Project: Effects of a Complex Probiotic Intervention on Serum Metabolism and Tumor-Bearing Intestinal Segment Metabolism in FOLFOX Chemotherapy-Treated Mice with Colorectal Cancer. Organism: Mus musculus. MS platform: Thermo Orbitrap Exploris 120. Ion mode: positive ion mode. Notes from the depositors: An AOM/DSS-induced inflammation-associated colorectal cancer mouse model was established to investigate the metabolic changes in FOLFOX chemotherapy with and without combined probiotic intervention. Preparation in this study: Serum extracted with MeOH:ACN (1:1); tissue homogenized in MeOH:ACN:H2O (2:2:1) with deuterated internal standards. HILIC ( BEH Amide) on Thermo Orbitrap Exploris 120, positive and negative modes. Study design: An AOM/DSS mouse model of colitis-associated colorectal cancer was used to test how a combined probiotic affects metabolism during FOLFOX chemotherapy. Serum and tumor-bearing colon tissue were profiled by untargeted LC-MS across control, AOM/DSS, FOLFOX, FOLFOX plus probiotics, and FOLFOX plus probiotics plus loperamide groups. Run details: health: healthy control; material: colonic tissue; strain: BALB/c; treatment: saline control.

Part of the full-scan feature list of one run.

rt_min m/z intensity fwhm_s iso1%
3.37 168.946 6.7e6 9 -
3.37 102.091 3.4e6 15 -
3.38 356.913 4.1e6 9 -
3.38 422.885 3.9e6 9 -
3.39 184.094 2.9e7 3 7
3.39 274.910 1.6e7 7 3
3.39 323.217 6.5e6 3 -
3.39 176.128 4.0e6 4 7
3.40 162.112 1.7e9 4 8
3.40 234.918 1.5e7 7 2
3.40 340.882 7.5e6 6 4
3.40 163.110 4.9e6 4 -
3.40 103.039 4.1e6 4 -
3.44 192.123 2.7e7 8 8
3.44 146.092 6.2e6 5 5
3.45 132.077 8.4e7 7 4
3.49 117.066 2.3e7 4 4
3.49 122.076 7.4e6 3 -
3.49 121.079 4.2e6 4 -
3.50 120.102 2.1e7 13 5
3.50 90.055 8.0e6 3 3
3.51 158.165 1.1e7 14 -
3.51 146.165 3.5e6 11 8
3.54 147.076 1.0e8 5 5
3.54 241.094 4.2e7 3 7
3.54 130.050 2.6e7 5 5
3.54 148.042 2.4e7 4 5
3.54 263.076 2.1e7 3 8
3.54 229.154 1.2e7 3 11
3.54 86.060 9.3e6 2 6
3.54 191.040 8.5e6 4 6
3.54 256.094 6.3e6 5 9
3.54 217.129 4.7e6 3 7
3.54 279.050 3.8e6 3 -
3.55 104.070 8.9e7 3 4
3.57 110.108 3.5e7 3 4
3.57 93.082 5.2e6 3 4
3.57 92.098 4.4e6 3 4
3.58 189.123 1.1e7 3 8
3.58 267.134 3.4e6 3 13
3.59 241.154 1.3e7 3 12
3.60 112.087 8.3e6 6 5
3.60 170.092 3.8e6 5 8
3.60 175.119 3.7e6 9 7
3.61 168.077 7.9e6 4 7
3.62 146.117 1.9e8 3 8
3.64 132.077 1.3e7 3 -
3.64 176.128 6.3e6 3 8
3.66 118.086 8.6e6 3 -
3.67 537.194 3.2e8 5 18
3.67 280.092 2.4e8 5 9
3.67 296.066 3.4e7 6 9
3.67 221.018 5.8e6 5 -
3.68 160.133 8.4e8 3 8
3.68 104.107 2.3e7 5 5
3.68 665.746 2.2e7 3 45
3.68 794.798 7.9e6 3 -
3.68 101.060 4.8e6 3 -
3.68 554.172 4.5e6 4 -
3.68 654.749 4.4e6 3 61
3.69 515.212 9.1e8 3 19
3.69 794.297 1.0e8 3 24
3.69 772.315 8.3e7 3 27
3.69 417.235 1.6e7 3 -
3.69 1051.400 1.5e7 3 35
3.69 922.848 5.5e6 3 85
3.69 88.256 4.1e6 3 -
3.69 673.733 3.4e6 3 -
3.70 258.109 4.3e9 6 9
3.70 104.107 2.3e7 4 5
3.70 184.073 1.5e7 6 7
3.70 810.271 8.3e6 3 20
3.70 125.001 6.6e6 5 -
3.71 483.186 2.3e7 3 16
3.71 553.168 2.2e7 5 -
3.71 501.197 2.2e7 3 16
3.71 523.199 1.3e7 3 15
3.71 762.271 7.5e6 2 -
3.71 505.169 7.4e6 3 -
3.71 780.280 5.7e6 2 -
3.71 283.111 4.3e6 5 -
3.72 362.083 2.0e7 5 13
3.72 284.106 1.4e7 3 -
3.72 248.066 9.3e6 5 9
3.72 523.178 9.1e6 2 -
3.72 262.103 5.0e6 4 -
3.72 361.088 4.9e6 7 -
3.73 226.084 3.1e8 4 7
3.73 495.148 8.5e6 3 -
3.73 473.166 6.7e6 3 16
3.74 216.063 8.3e7 3 6
3.74 431.119 4.0e7 3 12
3.74 104.107 1.5e7 3 -
3.74 646.175 1.2e7 3 21
3.74 668.156 1.1e7 3 -
3.74 481.152 9.4e6 3 -
3.74 883.212 8.8e6 2 -
3.74 861.230 7.9e6 2 -
3.74 198.052 7.8e6 3 6
3.74 336.087 4.8e6 6 13
3.76 148.060 7.6e7 4 5
3.76 154.074 3.9e7 4 -
3.76 238.045 2.1e7 4 6
3.76 453.101 9.8e6 3 14
3.76 130.050 7.9e6 5 5
3.76 290.182 4.6e6 4 -
3.76 304.161 3.6e6 3 -
3.76 84.044 3.5e6 3 -
3.77 475.083 3.3e6 3 10
3.78 162.112 7.1e6 18 8
3.78 260.027 4.6e6 5 -
3.80 262.128 2.5e7 3 12
3.80 276.192 8.9e6 3 13
3.80 317.193 6.2e6 3 12
3.81 405.209 1.7e7 3 17
3.84 120.102 5.2e6 19 -
3.87 242.078 2.4e8 3 8
3.87 264.061 1.9e7 3 7
3.87 184.073 4.1e6 3 -
3.87 280.035 4.0e6 3 -
3.88 150.112 6.0e6 18 8
3.88 287.171 3.7e6 3 12
3.89 158.165 9.8e6 15 9
3.89 175.119 6.1e6 14 6
3.89 200.032 4.4e6 3 -
3.90 132.077 6.2e6 19 -
3.91 256.094 2.8e7 5 9
3.91 245.113 1.1e7 3 9
3.92 260.053 2.9e7 4 7
3.92 260.171 2.6e7 5 10
3.92 261.144 2.4e7 3 12
3.92 282.035 1.4e7 4 6
3.92 147.076 7.1e6 25 6
3.92 519.099 5.2e6 3 14
3.93 213.123 1.2e7 5 10
3.93 241.129 7.0e6 3 11
3.95 401.061 1.2e7 3 11
3.95 306.075 1.1e7 3 10
3.95 177.033 5.3e6 3 4
3.95 355.092 4.2e6 3 -
3.95 423.043 4.0e6 3 -
3.97 156.077 1.2e7 11 5
3.97 246.156 3.5e6 4 8
4.06 310.176 1.0e7 5 15
4.08 335.073 6.6e7 3 10
4.08 357.056 1.4e7 3 11
4.08 348.070 1.1e7 3 12
4.08 308.091 1.0e7 11 11
4.08 691.122 4.9e6 3 20
4.17 247.094 3.9e6 5 10
4.18 322.070 1.5e7 3 11
4.18 339.097 4.6e6 3 11
4.18 361.079 3.6e6 3 -
4.25 158.165 6.0e6 19 -
4.38 156.077 1.4e7 25 7
4.38 175.119 6.6e6 20 6
4.48 142.026 9.5e6 3 -
4.48 233.149 3.7e6 3 10
4.52 142.026 1.4e7 5 2
4.56 272.089 5.3e7 6 9
4.56 290.100 4.7e6 7 8
4.56 247.094 3.4e6 14 10
4.57 613.159 8.6e6 5 24
4.62 184.062 5.2e6 7 6
4.63 367.139 1.1e7 5 11
4.65 184.073 6.9e8 7 5
4.65 262.050 4.0e7 9 5
4.65 203.150 1.5e7 21 9
4.65 206.055 6.1e6 8 6
4.74 242.642 2.0e7 3 23
4.74 484.277 4.2e6 3 26
4.84 175.118 9.6e7 14 6
4.87 147.113 7.6e6 10 6
4.91 189.160 4.8e6 8 10
4.91 260.197 4.6e6 4 13
4.92 156.077 1.0e7 30 7
5.03 246.181 2.0e7 4 12
5.05 357.250 4.9e6 4 18
5.15 83.060 3.5e6 27 -
5.21 83.060 3.9e6 23 -
5.26 158.165 3.6e6 40 9
5.84 74.096 4.4e6 7 -
5.90 74.096 6.2e6 5 -
5.94 74.096 7.1e6 4 -
